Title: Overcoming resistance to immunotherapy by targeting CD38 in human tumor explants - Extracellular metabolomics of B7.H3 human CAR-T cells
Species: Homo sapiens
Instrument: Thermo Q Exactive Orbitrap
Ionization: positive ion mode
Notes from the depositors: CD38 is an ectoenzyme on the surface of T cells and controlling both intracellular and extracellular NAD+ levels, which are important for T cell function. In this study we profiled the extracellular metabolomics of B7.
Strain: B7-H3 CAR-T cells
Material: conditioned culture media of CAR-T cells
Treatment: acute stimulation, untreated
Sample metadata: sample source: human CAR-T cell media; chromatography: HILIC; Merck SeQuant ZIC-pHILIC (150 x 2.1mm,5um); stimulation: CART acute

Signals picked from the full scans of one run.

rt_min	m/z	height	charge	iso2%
2.18	161.092	5.8e5	-	-
2.18	179.128	5.1e5	-	-
2.18	315.133	5.0e5	-	-
2.18	510.320	4.9e5	-	-
2.18	314.232	4.7e5	-	-
2.18	255.106	4.3e5	-	-
2.18	235.118	4.2e5	-	-
2.18	230.175	4.0e5	-	-
2.18	450.270	3.9e5	-	-
2.18	293.149	3.9e5	-	-
2.18	297.102	3.8e5	-	-
2.18	197.128	3.6e5	-	-
2.18	483.344	3.5e5	-	-
2.18	281.174	3.5e5	-	-
2.18	496.304	3.4e5	-	-
2.18	404.249	2.9e5	-	-
2.18	351.216	2.8e5	-	-
2.20	374.171	3.1e6	1	-
2.20	281.095	2.6e6	-	-
2.20	545.208	2.5e6	1	-
2.20	446.260	2.5e6	1	-
2.20	402.234	2.5e6	1	-
2.20	325.122	2.4e6	1	-
2.20	466.201	2.3e6	1	-
2.20	374.115	2.1e6	1	-
2.20	274.107	1.7e6	1	-
2.20	354.139	1.5e6	-	-
2.20	566.136	1.3e6	-	-
2.20	288.217	1.3e6	-	-
2.20	466.316	1.2e6	-	-
2.20	162.092	1.1e6	-	-
2.20	236.167	7.9e5	-	-
2.20	222.113	7.8e5	-	-
2.20	184.170	7.7e5	-	-
2.20	302.233	6.1e5	-	-
2.20	135.081	6.0e5	-	-
2.20	249.123	6.0e5	-	-
2.20	167.107	5.9e5	-	-
2.20	198.149	5.5e5	-	-
2.20	183.077	5.3e5	-	-
2.20	299.149	5.2e5	-	-
2.20	154.123	5.2e5	-	-
2.20	386.239	4.5e5	-	-
2.20	235.133	4.3e5	-	-
2.20	208.061	4.3e5	-	-
2.20	152.107	4.0e5	-	-
2.20	200.128	3.8e5	-	-
2.20	390.089	3.7e5	-	-
2.20	430.295	3.7e5	-	-
2.20	220.043	2.6e5	-	-
2.22	98.071	2.7e6	-	-
2.22	200.145	2.1e6	1	14
2.22	137.082	1.9e6	-	-
2.22	287.233	1.7e6	-	-
2.22	261.131	1.6e6	-	-
2.22	163.075	1.0e6	-	-
2.22	116.071	9.5e5	-	-
2.22	262.151	8.9e5	-	-
2.22	284.133	8.7e5	-	-
2.22	187.144	8.2e5	-	-
2.22	177.112	7.7e5	-	-
2.22	476.093	7.5e5	-	-
2.22	170.093	7.0e5	-	-
2.22	193.109	6.6e5	-	-
2.22	347.104	6.5e5	-	-
2.22	155.093	6.1e5	-	-
2.22	169.109	6.0e5	-	-
2.22	123.067	5.7e5	-	-
2.22	291.134	5.7e5	-	-
2.22	117.066	5.7e5	-	-
2.22	283.111	5.1e5	-	-
2.22	342.212	5.0e5	-	-
2.22	168.113	4.8e5	-	-
2.22	355.132	4.7e5	-	-
2.22	199.149	4.6e5	-	-
2.22	321.131	4.4e5	-	-
2.22	194.104	4.1e5	-	-
2.22	631.244	4.0e5	-	-
2.22	153.077	3.7e5	-	-
2.22	237.149	3.7e5	-	-
2.22	232.119	3.6e5	-	-
2.22	217.097	3.0e5	-	-
2.22	214.144	2.7e5	-	-
2.22	273.091	2.7e5	-	-
2.24	358.207	1.6e6	1	-
2.24	213.099	1.1e6	-	-
2.24	274.201	7.4e5	-	-
2.24	162.076	7.4e5	-	-
2.24	128.107	6.4e5	-	-
2.24	194.085	4.6e5	-	-
2.24	125.107	3.8e5	-	-
2.24	383.226	3.7e5	-	-
2.24	212.128	3.7e5	-	-
2.24	341.171	3.5e5	-	-
2.24	165.102	3.0e5	-	-
2.24	126.091	3.0e5	-	-
2.24	238.107	2.6e5	-	-
2.26	234.077	7.4e5	-	-
2.30	239.066	1.5e6	-	-
2.30	88.076	9.8e5	-	-
